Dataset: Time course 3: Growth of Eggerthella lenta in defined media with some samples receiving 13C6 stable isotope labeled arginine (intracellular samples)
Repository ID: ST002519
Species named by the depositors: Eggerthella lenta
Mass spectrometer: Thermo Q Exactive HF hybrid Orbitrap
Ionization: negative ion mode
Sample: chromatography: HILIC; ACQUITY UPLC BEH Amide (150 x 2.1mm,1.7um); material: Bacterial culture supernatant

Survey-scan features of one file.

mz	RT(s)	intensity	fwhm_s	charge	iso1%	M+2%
104.3349	516	4.0e4	5	-	-	-
159.0857	516	3.8e4	12	-	-	-
389.0144	516	3.5e4	6	-	-	-
231.9425	516	3.4e4	10	-	-	-
358.0847	516	3.2e4	3	-	-	-
294.0292	516	3.2e4	5	-	-	-
78.9591	516	2.9e4	10	-	-	-
115.0401	516	2.8e4	13	-	-	-
271.9958	516	2.8e4	3	-	-	-
103.0038	516	2.7e4	3	-	-	-
163.0250	516	2.7e4	10	-	-	-
426.0721	516	2.5e4	5	-	-	-
126.0197	516	2.5e4	7	-	-	-
114.0198	516	2.5e4	4	-	-	-
212.9896	516	2.4e4	5	-	-	-
299.9635	516	2.2e4	5	-	-	-
302.0430	516	2.2e4	4	-	-	-
307.0077	516	2.1e4	5	-	-	-
221.0603	516	2.1e4	4	-	-	-
471.0198	516	2.1e4	3	-	-	-
204.9606	516	2.1e4	5	-	-	-
315.0219	516	2.0e4	6	-	-	-
494.0583	516	2.0e4	3	-	-	-
95.9761	516	1.7e4	7	-	-	-
383.0090	516	1.6e4	6	-	-	-
128.0619	516	1.6e4	13	-	-	-
130.0510	517	2.0e5	12	-	-	-
102.0197	517	1.4e5	32	-	-	-
161.9940	517	1.4e5	9	-	-	-
96.9602	517	5.9e4	36	-	-	-
436.0276	517	5.5e4	6	-	-	-
323.0380	517	4.6e4	4	-	-	-
144.0303	517	4.0e4	6	-	-	-
144.0455	517	3.2e4	12	-	-	-
198.0774	517	3.0e4	4	-	-	-
293.1762	517	2.9e4	5	-	-	-
345.0272	517	2.8e4	7	-	-	-
249.9424	517	2.2e4	12	-	-	-
123.0088	517	2.2e4	14	-	-	-
184.9634	517	2.0e4	8	-	-	-
204.9869	517	1.8e4	8	-	-	-
466.0652	517	1.8e4	3	-	-	-
137.0245	517	1.6e4	21	-	-	-
188.9417	518	1.1e5	15	1	21	-
298.9742	518	8.8e4	7	-	-	-
242.9690	518	7.4e4	6	-	-	-
376.9904	518	6.0e4	7	-	-	-
274.9743	518	3.8e4	4	-	-	-
312.9989	518	3.0e4	5	-	-	-
231.9057	518	2.9e4	9	-	-	-
307.9974	518	2.5e4	9	-	-	-
195.9285	518	2.2e4	6	-	-	-
291.9818	518	2.1e4	9	-	-	-
135.0586	518	1.8e4	10	-	-	-
61.2413	518	1.7e4	5	-	-	-
504.0157	518	1.7e4	4	-	-	-
277.9205	518	1.6e4	6	-	-	-
61.2421	518	1.5e4	5	-	-	-
196.9762	518	1.3e5	3	-	-	-
193.9313	518	5.9e4	9	-	-	-
304.9845	518	4.7e4	7	-	-	-
163.9911	518	3.9e4	9	-	-	-
300.9714	518	3.8e4	4	-	-	-
238.0681	518	3.5e4	8	-	-	-
259.9949	518	2.9e4	7	-	-	-
259.9271	518	1.8e4	2	-	-	-
145.0983	518	1.8e4	3	-	-	-
63.9926	518	1.5e4	3	-	-	-
240.0104	519	7.9e4	9	-	-	-
231.8677	519	7.2e4	14	-	-	-
154.0622	519	6.2e4	4	-	-	-
243.9531	519	6.0e4	7	-	-	-
390.8708	519	5.3e4	13	-	-	-
231.9183	519	4.1e4	15	-	-	-
109.0295	519	3.9e4	61	-	-	-
203.9369	519	3.8e4	14	-	-	-
187.9578	519	3.7e4	6	-	-	-
312.9511	519	3.5e4	8	-	-	-
229.9082	519	2.9e4	9	-	-	-
362.8759	519	2.8e4	15	-	-	-
248.9581	519	2.8e4	9	-	-	-
258.9792	519	2.8e4	12	-	-	-
100.9152	519	2.3e4	24	-	-	-
113.9890	519	2.0e4	7	-	-	-
145.0700	519	1.9e4	7	-	-	-
146.9332	519	1.9e4	6	-	-	-
325.9932	519	1.8e4	3	-	-	-
112.0405	519	1.8e4	7	-	-	-
192.9116	519	1.7e4	5	-	-	-
231.9142	519	1.4e4	6	-	-	-
131.0462	520	9.1e4	4	-	-	-
197.0681	520	7.5e4	3	-	-	-
245.0756	520	3.1e4	6	-	-	-
148.9702	520	1.7e4	4	-	-	-
262.0548	520	1.6e4	5	-	-	-
197.9632	520	3.7e4	5	-	-	-
249.9659	520	2.1e4	10	-	-	-
189.9971	521	2.7e4	4	-	-	-
271.9480	521	2.2e4	4	-	-	-
121.9441	521	1.9e4	6	-	-	-
